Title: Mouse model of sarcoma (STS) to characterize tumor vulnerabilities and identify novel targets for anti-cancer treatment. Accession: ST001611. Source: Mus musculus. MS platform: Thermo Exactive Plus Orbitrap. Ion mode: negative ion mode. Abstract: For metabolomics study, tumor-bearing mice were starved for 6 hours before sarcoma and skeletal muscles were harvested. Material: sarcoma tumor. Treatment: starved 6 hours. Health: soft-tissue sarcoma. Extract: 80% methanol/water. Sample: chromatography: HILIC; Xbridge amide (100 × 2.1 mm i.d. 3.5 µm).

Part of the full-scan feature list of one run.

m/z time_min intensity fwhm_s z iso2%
156.078 10.76 4.5e4 19 - -
178.060 10.76 2.8e4 19 - -
174.102 10.76 2.1e4 19 - -
301.052 10.76 1.2e4 22 - -
216.992 10.76 1.2e4 96 - -
184.995 10.76 1.1e4 93 - -
315.117 10.76 9.3e3 16 - -
258.082 10.76 8.1e3 16 - -
211.061 10.76 7.8e3 16 - -
196.994 10.78 3.1e4 29 - -
232.976 10.78 2.7e4 117 - -
174.954 10.78 1.7e4 42 - -
270.003 10.78 1.1e4 103 - -
235.079 10.78 9.3e3 21 - -
141.012 10.80 1.3e4 15 - -
293.064 10.80 8.5e3 18 - -
141.012 11.24 1.1e4 31 - -
157.124 11.39 1.0e5 13 - -
157.124 11.47 1.0e5 36 - -
143.108 11.89 4.4e4 36 - -
325.185 11.94 1.1e4 77 1 -
119.017 12.05 6.1e4 19 1 -
311.169 12.13 1.0e4 83 - -
157.124 12.29 9.8e4 22 - -
